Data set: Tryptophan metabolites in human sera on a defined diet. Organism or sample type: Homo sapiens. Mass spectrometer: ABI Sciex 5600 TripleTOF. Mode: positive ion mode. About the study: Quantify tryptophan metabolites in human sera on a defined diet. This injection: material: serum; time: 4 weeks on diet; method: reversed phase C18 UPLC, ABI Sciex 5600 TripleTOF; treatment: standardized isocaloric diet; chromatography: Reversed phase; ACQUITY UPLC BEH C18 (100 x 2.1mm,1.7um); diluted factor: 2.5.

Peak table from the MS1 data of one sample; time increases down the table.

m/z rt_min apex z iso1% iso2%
413.322 7.55 2.2e2 - - -
271.119 7.55 2.2e2 - - -
430.355 7.55 1.8e2 - - -
291.153 7.55 1.2e2 - - -
253.207 7.55 7.8e1 - - -
258.129 7.55 6.6e1 - - -
157.101 7.59 5.9e2 - - -
435.310 7.59 4.9e2 1 28 -
226.166 7.59 2.6e2 - - -
139.088 7.59 1.3e2 - - -
186.006 7.59 9.3e1 - - -
155.098 7.59 6.2e1 - - -
241.098 7.59 6.1e1 - - -
265.135 7.63 4.5e2 - - -
243.148 7.63 3.9e2 - - -
123.128 7.63 2.8e2 - - -
151.126 7.63 2.7e2 - - -
133.113 7.63 2.4e2 - - -
199.154 7.63 1.5e2 - - -
120.092 7.63 5.8e1 - - -
345.136 7.67 6.1e2 - - -
151.090 7.67 5.8e2 - - -
141.104 7.67 4.5e2 - - -
211.155 7.67 4.3e2 - - -
95.093 7.67 4.2e2 - - -
105.079 7.67 2.3e2 - - -
81.076 7.67 2.2e2 - - -
175.131 7.67 1.1e2 - - -
86.102 7.67 8.7e1 - - -
127.124 7.67 7.1e1 - - -
115.061 7.67 4.5e1 - - -
137.110 7.71 3.2e2 - - -
257.164 7.71 2.9e2 - - -
158.098 7.71 1.1e2 - - -
359.248 7.71 9.4e1 - - -
200.093 7.71 8.4e1 - - -
249.137 7.71 7.1e1 - - -
307.189 7.71 6.5e1 - - -
146.073 7.71 4.9e1 - - -
361.263 7.74 6.7e2 - - -
183.096 7.74 2.9e2 - - -
199.115 7.74 2.9e2 - - -
205.080 7.74 2.8e2 - - -
369.396 7.74 2.3e2 1 23 -
250.169 7.74 1.6e2 - - -
271.293 7.74 1.3e2 - - -
384.346 7.74 1.3e2 - - -
195.141 7.74 1.3e2 - - -
392.333 7.74 1.2e2 - - -
203.074 7.74 1.2e2 - - -
218.047 7.74 1.1e2 - - -
101.972 7.74 1.1e2 - - -
283.184 7.74 8.1e1 - - -
171.015 7.74 7.7e1 - - -
154.103 7.74 7.7e1 - - -
160.113 7.74 7.1e1 - - -
223.087 7.74 5.9e1 - - -
268.133 7.74 5.5e1 - - -
303.919 7.74 4.9e1 - - -
223.158 7.78 2.4e2 - - -
194.138 7.78 2.1e2 - - -
98.992 7.78 2.0e2 - - -
175.994 7.78 1.6e2 - - -
371.145 7.78 1.5e2 - - -
99.088 7.78 1.3e2 - - -
167.086 7.78 1.2e2 - - -
177.145 7.78 1.1e2 - - -
218.950 7.78 5.2e1 - - -
479.339 7.82 5.7e2 - - -
173.096 7.82 5.2e2 - - -
145.943 7.82 4.9e2 - - -
195.932 7.82 4.8e2 - - -
115.974 7.82 4.6e2 - - -
113.973 7.82 4.3e2 - - -
241.171 7.82 3.9e2 - - -
330.116 7.82 3.7e2 - - -
239.152 7.82 3.4e2 - - -
141.972 7.82 3.2e2 - - -
236.965 7.82 2.7e2 - - -
229.169 7.82 2.6e2 - - -
221.139 7.82 2.6e2 - - -
236.197 7.82 2.5e2 - - -
163.091 7.82 2.4e2 - - -
129.064 7.82 2.0e2 - - -
124.049 7.82 1.8e2 - - -
110.069 7.82 1.7e2 - - -
172.996 7.82 1.7e2 - - -
383.341 7.82 1.6e2 - - -
136.125 7.82 1.5e2 - - -
111.125 7.82 1.4e2 - - -
279.153 7.82 1.4e2 - - -
209.101 7.82 1.4e2 - - -
366.268 7.82 1.3e2 - - -
193.105 7.82 1.1e2 - - -
181.103 7.82 1.1e2 - - -
351.349 7.82 1.0e2 - - -
153.068 7.82 1.0e2 - - -
172.115 7.82 7.0e1 - - -
131.961 7.82 6.2e1 - - -
114.101 7.86 2.3e2 - - -
235.120 7.86 1.9e2 - - -
84.003 7.86 1.5e2 - - -
170.134 7.86 1.3e2 - - -
325.201 7.86 1.2e2 - - -
73.950 7.86 8.3e1 - - -
253.135 7.86 7.8e1 - - -
161.112 7.86 7.1e1 - - -
85.001 7.86 6.9e1 - - -
87.951 7.86 5.9e1 - - -
160.979 7.86 5.8e1 - - -
91.511 7.86 4.4e1 - - -
72.085 7.86 4.2e1 - - -
166.103 7.90 6.8e2 - - -
311.182 7.90 5.9e2 - - -
391.330 7.90 4.2e2 - - -
474.386 7.90 4.0e2 - - -
153.105 7.90 3.9e2 - - -
157.137 7.90 3.5e2 - - -
157.981 7.90 3.1e2 - - -
355.150 7.90 2.3e2 - - -
156.981 7.90 2.3e2 - - -
211.120 7.90 2.2e2 - - -
315.212 7.90 2.2e2 - - -
191.127 7.90 2.1e2 - - -
187.079 7.90 2.0e2 - - -
292.259 7.90 1.9e2 - - -
132.015 7.90 1.8e2 - - -
270.308 7.90 1.8e2 - - -
329.194 7.90 1.7e2 - - -
279.191 7.90 1.7e2 - - -
123.065 7.90 1.1e2 - - -
79.060 7.90 9.5e1 - - -
99.956 7.90 9.1e1 - - -
355.110 7.90 8.6e1 - - -
133.942 7.90 7.1e1 - - -
368.288 7.90 5.8e1 - - -
352.351 7.94 2.0e2 - - -
341.133 7.94 1.7e2 - - -
116.080 7.94 4.7e1 - - -
89.947 7.97 7.2e2 - - -
251.154 7.97 3.7e2 - - -
219.198 7.97 3.5e2 - - -
369.401 7.97 3.1e2 - - -
167.123 7.97 3.0e2 - - -
371.362 7.97 2.8e2 - - -
297.204 7.97 2.5e2 - - -
400.336 7.97 2.4e2 - - -
249.215 7.97 2.1e2 - - -
393.343 7.97 2.1e2 - - -
169.106 7.97 2.0e2 - - -
147.126 7.97 2.0e2 - - -
141.003 7.97 1.9e2 - - -
185.003 7.97 1.6e2 - - -
158.133 7.97 1.5e2 - - -
188.073 7.97 1.2e2 - - -
107.959 7.97 1.2e2 - - -
278.252 7.97 1.2e2 - - -
100.940 7.97 1.1e2 - - -
172.009 7.97 9.5e1 - - -
235.159 7.97 8.6e1 - - -
115.949 7.97 8.4e1 - - -
132.974 7.97 7.7e1 - - -
101.948 7.97 7.3e1 - - -
140.001 7.97 7.3e1 - - -
239.187 7.97 6.9e1 - - -
131.130 7.97 6.4e1 - - -
104.079 7.97 4.6e1 - - -
100.119 7.97 4.5e1 - - -
109.111 8.05 5.6e2 - - -
155.121 8.05 4.2e2 - - -
383.309 8.05 3.4e2 - - -
233.103 8.05 3.1e2 - - -
171.166 8.05 2.1e2 - - -
149.074 8.05 1.4e2 - - -
225.282 8.05 1.0e2 - - -
237.174 8.05 9.8e1 - - -
247.921 8.05 8.0e1 - - -
185.110 8.05 5.3e1 - - -
186.975 8.13 4.0e2 - - -
130.062 8.13 3.8e2 - - -
143.972 8.13 3.1e2 - - -
209.138 8.13 2.9e2 - - -
223.120 8.13 2.3e2 - - -
181.141 8.13 2.3e2 - - -
128.983 8.13 2.0e2 - - -
110.017 8.13 1.5e2 - - -
135.959 8.13 1.5e2 - - -
220.205 8.13 1.4e2 - - -
138.000 8.13 1.3e2 - - -
269.165 8.13 1.3e2 - - -
255.260 8.13 1.0e2 - - -
135.092 8.13 5.4e1 - - -
227.152 8.17 6.4e2 - - -
149.037 8.17 4.6e2 - - -
153.142 8.17 3.8e2 - - -
213.133 8.17 3.7e2 - - -
135.129 8.17 3.3e2 - - -
329.228 8.17 2.8e2 - - -
151.089 8.17 2.2e2 - - -
163.127 8.17 1.9e2 - - -
